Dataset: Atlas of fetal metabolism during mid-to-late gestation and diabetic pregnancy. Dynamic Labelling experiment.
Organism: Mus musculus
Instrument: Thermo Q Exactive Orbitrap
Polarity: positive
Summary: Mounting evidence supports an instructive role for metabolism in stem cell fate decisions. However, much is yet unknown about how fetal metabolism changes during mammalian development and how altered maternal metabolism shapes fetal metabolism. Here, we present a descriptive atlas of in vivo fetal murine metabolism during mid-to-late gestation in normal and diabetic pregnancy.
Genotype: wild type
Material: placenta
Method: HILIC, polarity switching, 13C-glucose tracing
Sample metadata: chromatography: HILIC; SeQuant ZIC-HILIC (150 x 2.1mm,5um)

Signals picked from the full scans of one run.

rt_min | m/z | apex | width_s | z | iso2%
26.08 | 214.2527 | 4.0e3 | 43 | - | -
26.08 | 270.1330 | 3.2e3 | 103 | - | -
26.08 | 445.1181 | 2.9e3 | 20 | - | -
26.08 | 199.1075 | 2.7e3 | 36 | - | -
26.14 | 179.1064 | 3.0e3 | 37 | - | -
26.14 | 185.1647 | 2.4e3 | 23 | - | -
26.14 | 202.1071 | 2.1e3 | 23 | - | -
26.19 | 429.0588 | 2.9e4 | 47 | 1 | 80
26.19 | 197.1169 | 3.1e3 | 23 | - | -
26.19 | 460.0334 | 3.1e3 | 23 | - | -
26.19 | 115.0868 | 2.7e3 | 27 | - | -
26.25 | 212.0807 | 7.5e3 | 110 | - | -
26.25 | 83.0860 | 3.2e3 | 20 | - | -
26.25 | 340.3200 | 3.1e3 | 17 | - | -
26.25 | 153.0657 | 2.8e3 | 23 | - | -
26.30 | 187.2247 | 1.6e4 | 110 | - | -
26.30 | 272.2576 | 3.4e3 | 53 | - | -
26.30 | 170.0810 | 2.7e3 | 46 | - | -
26.36 | 95.0859 | 1.0e5 | 17 | - | -
26.36 | 174.1851 | 6.8e3 | 43 | - | -
26.36 | 158.1902 | 6.5e3 | 69 | - | -
26.36 | 222.1482 | 3.3e3 | 56 | - | -
26.36 | 194.9971 | 2.7e3 | 69 | - | -
26.36 | 159.0763 | 2.6e3 | 33 | - | -
26.36 | 369.3829 | 2.4e3 | 37 | - | -
26.36 | 189.1484 | 2.1e3 | 17 | - | -
26.41 | 97.0764 | 4.0e3 | 166 | - | -
26.41 | 112.0953 | 3.7e3 | 43 | - | -
26.41 | 113.0905 | 3.3e3 | 46 | - | -
26.41 | 126.1106 | 2.8e3 | 27 | - | -
26.41 | 87.0445 | 2.6e3 | 23 | - | -
26.47 | 186.2214 | 9.0e4 | 133 | - | -
26.47 | 482.4040 | 3.0e3 | 113 | - | -
26.47 | 128.1434 | 2.9e3 | 27 | - | -
26.47 | 119.0685 | 2.7e3 | 30 | - | -
26.47 | 131.0815 | 2.5e3 | 27 | - | -
26.52 | 95.0608 | 8.4e4 | 89 | - | -
26.52 | 96.0448 | 3.6e3 | 103 | - | -
26.52 | 174.1275 | 2.6e3 | 27 | - | -
26.58 | 90.0918 | 5.8e4 | 23 | - | -
26.58 | 313.3204 | 2.6e3 | 33 | - | -
26.64 | 95.0859 | 1.1e5 | 16 | - | -
26.64 | 253.1793 | 3.2e3 | 53 | - | -
26.64 | 120.0809 | 2.6e3 | 66 | - | -
26.69 | 112.0762 | 1.1e4 | 70 | - | -
26.69 | 185.1282 | 3.5e3 | 26 | - | -
26.69 | 289.1388 | 3.3e3 | 83 | - | -
26.69 | 154.0530 | 3.1e3 | 63 | - | -
26.69 | 158.0962 | 2.9e3 | 106 | - | -
26.69 | 195.1742 | 2.4e3 | 33 | - | -
26.74 | 144.9820 | 5.7e4 | 36 | - | -
26.74 | 283.1738 | 3.6e3 | 116 | - | -
26.74 | 163.0387 | 3.2e3 | 66 | - | -
26.74 | 139.0864 | 2.9e3 | 63 | - | -
26.80 | 112.1199 | 7.7e3 | 46 | - | -
26.80 | 422.1832 | 5.6e3 | 36 | - | -
26.80 | 505.2197 | 3.4e3 | 89 | - | -
26.80 | 141.1385 | 3.0e3 | 53 | - | -
26.80 | 126.0662 | 3.0e3 | 43 | - | -
26.80 | 438.1779 | 2.7e3 | 30 | - | -
26.85 | 95.0859 | 1.1e5 | 26 | - | -
26.85 | 112.1083 | 4.3e4 | 36 | - | -
26.85 | 223.1687 | 3.8e3 | 73 | - | -
26.85 | 220.1817 | 3.6e3 | 255 | - | -
26.85 | 253.2155 | 2.9e3 | 46 | - | -
26.85 | 211.0963 | 2.7e3 | 69 | - | -
26.91 | 257.1641 | 3.5e3 | 96 | - | -
26.91 | 251.2002 | 3.0e3 | 23 | - | -
26.91 | 150.0911 | 3.0e3 | 23 | - | -
26.91 | 171.1030 | 2.8e3 | 23 | - | -
26.97 | 90.0918 | 6.3e4 | 23 | - | -
26.97 | 238.1544 | 3.9e3 | 49 | - | -
26.97 | 218.1019 | 3.3e3 | 59 | - | -
26.97 | 210.9623 | 2.9e3 | 30 | - | -
27.02 | 213.1845 | 3.7e3 | 30 | - | -
27.02 | 212.1274 | 3.6e3 | 50 | - | -
27.13 | 409.2130 | 3.2e3 | 36 | - | -
27.13 | 400.8862 | 2.7e3 | 23 | - | -
27.19 | 196.1330 | 2.4e3 | 33 | - | -
27.24 | 112.1083 | 4.3e4 | 46 | - | -
27.24 | 148.1118 | 4.1e3 | 96 | - | -
27.24 | 318.1541 | 3.4e3 | 60 | - | -
27.24 | 178.0352 | 3.4e3 | 66 | - | -
27.24 | 526.4297 | 2.9e3 | 40 | - | -
27.29 | 486.2796 | 4.0e3 | 106 | - | -
27.29 | 294.1328 | 3.3e3 | 33 | - | -
27.29 | 83.0860 | 2.9e3 | 27 | - | -
27.35 | 206.0666 | 3.9e3 | 245 | - | -
27.35 | 170.0810 | 3.1e3 | 43 | - | -
27.41 | 202.1070 | 3.7e3 | 60 | - | -
27.41 | 143.0702 | 3.4e3 | 33 | - | -
27.41 | 276.1870 | 2.7e3 | 79 | - | -
27.46 | 95.0859 | 1.1e5 | 43 | - | -
27.46 | 225.1843 | 4.2e3 | 43 | - | -
27.46 | 179.1259 | 3.7e3 | 36 | - | -
27.46 | 118.0886 | 3.2e3 | 33 | - | -
27.46 | 214.1070 | 3.0e3 | 76 | - | -
27.46 | 115.0504 | 2.9e3 | 23 | - | -
27.46 | 149.0960 | 2.8e3 | 46 | - | -
27.51 | 278.0834 | 3.8e3 | 76 | - | -
27.51 | 251.1999 | 3.7e3 | 30 | - | -
27.51 | 173.0919 | 3.6e3 | 23 | - | -
27.51 | 254.1494 | 3.4e3 | 33 | - | -
27.51 | 253.1792 | 2.7e3 | 26 | - | -
27.57 | 130.1536 | 9.0e3 | 36 | - | -
27.57 | 438.3775 | 3.5e3 | 46 | - | -
27.63 | 90.0918 | 6.6e4 | 13 | - | -
27.63 | 194.0796 | 2.7e3 | 13 | - | -
27.68 | 394.1880 | 3.7e3 | 176 | - | -
27.68 | 150.1275 | 2.9e3 | 56 | - | -
27.74 | 88.0761 | 8.2e4 | 13 | - | -
27.74 | 615.9881 | 3.5e3 | 109 | - | -
